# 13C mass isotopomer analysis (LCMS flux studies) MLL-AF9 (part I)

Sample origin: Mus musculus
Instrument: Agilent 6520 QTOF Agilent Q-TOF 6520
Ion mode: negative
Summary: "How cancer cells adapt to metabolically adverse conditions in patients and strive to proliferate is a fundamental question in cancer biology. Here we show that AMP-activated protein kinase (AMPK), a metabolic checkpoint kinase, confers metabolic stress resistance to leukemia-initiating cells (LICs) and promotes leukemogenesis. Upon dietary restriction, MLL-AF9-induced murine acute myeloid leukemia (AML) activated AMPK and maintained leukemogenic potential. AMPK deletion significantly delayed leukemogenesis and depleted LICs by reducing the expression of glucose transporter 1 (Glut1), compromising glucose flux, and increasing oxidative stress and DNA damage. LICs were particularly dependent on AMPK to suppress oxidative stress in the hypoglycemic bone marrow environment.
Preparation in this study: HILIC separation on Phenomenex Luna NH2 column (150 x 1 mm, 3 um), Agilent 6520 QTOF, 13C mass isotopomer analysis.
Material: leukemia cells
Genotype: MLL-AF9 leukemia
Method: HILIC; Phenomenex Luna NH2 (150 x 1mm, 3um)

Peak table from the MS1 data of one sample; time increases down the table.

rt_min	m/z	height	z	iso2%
33.47	556.485	2.1e3	-	-
33.49	329.091	1.6e3	-	-
33.51	261.055	1.6e3	-	-
33.52	249.972	1.4e3	-	-
33.54	702.521	1.5e3	-	-
33.54	639.212	1.3e3	-	-
33.56	705.554	1.3e3	1	-
33.57	345.090	2.3e3	-	-
33.57	807.597	1.8e3	-	-
33.57	407.155	1.3e3	-	-
33.59	704.568	1.5e3	-	-
33.59	388.129	1.4e3	-	-
33.61	423.092	1.3e3	-	-
33.69	257.924	1.3e3	-	-
33.69	773.147	1.2e3	-	-
33.71	401.049	1.6e3	-	-
33.72	866.585	1.2e3	-	-
33.79	675.336	1.4e3	-	-
33.81	119.033	1.8e3	-	-
33.82	517.276	1.7e3	-	-
33.84	588.512	1.3e3	-	-
33.86	758.558	1.4e3	-	-
33.89	629.543	2.2e3	-	-
33.89	705.557	1.3e3	1	-
33.91	670.617	3.8e3	-	-
33.92	329.094	1.5e3	-	-
33.94	796.554	1.3e3	-	-
33.94	634.503	1.3e3	-	-
33.96	687.609	2.0e3	-	-
33.96	525.143	1.5e3	-	-
33.97	331.102	1.4e3	-	-
33.97	559.504	1.4e3	-	-
34.02	232.924	1.5e3	-	-
34.02	824.550	1.3e3	-	-
34.04	443.237	2.1e3	-	-
34.04	330.920	1.7e3	-	-
34.04	698.511	1.6e3	-	-
34.06	465.149	4.3e3	-	-
34.07	832.630	2.3e3	-	-
34.07	865.599	2.0e3	-	-
34.09	544.484	1.6e3	-	-
34.11	515.150	3.0e3	-	-
34.11	704.583	1.7e3	-	-
34.12	560.503	1.7e3	-	-
34.14	672.600	1.9e3	-	-
34.17	443.233	2.1e3	-	-
34.17	580.075	1.2e3	-	-
34.19	656.565	1.9e3	-	-
34.19	257.923	1.4e3	-	-
34.21	329.093	1.7e3	-	-
34.21	274.051	1.6e3	-	-
34.22	833.634	1.4e3	-	-
34.26	327.033	2.8e3	1	-
34.27	805.984	3.3e3	-	-
34.27	981.018	1.6e3	-	-
34.29	466.151	1.8e3	-	-
34.31	823.587	1.6e3	-	-
34.36	443.234	2.0e3	1	-
34.37	824.503	1.5e3	-	-
34.39	687.605	2.1e3	-	-
34.41	669.604	1.9e3	-	-
34.41	329.090	1.4e3	-	-
34.44	465.153	4.6e3	-	-
34.44	840.519	1.3e3	-	-
34.47	345.093	2.1e3	-	-
34.52	820.583	3.6e3	-	-
34.59	331.099	1.4e3	-	-
34.64	580.081	1.4e3	-	-
34.67	603.490	2.1e3	-	-
34.67	679.539	1.4e3	-	-
34.67	838.530	1.3e3	-	-
34.69	832.626	2.6e3	-	-
34.69	345.091	2.1e3	-	-
34.71	605.473	1.3e3	-	-
34.79	466.151	1.7e3	-	-
34.86	605.481	1.3e3	-	-
34.87	672.604	1.7e3	-	-
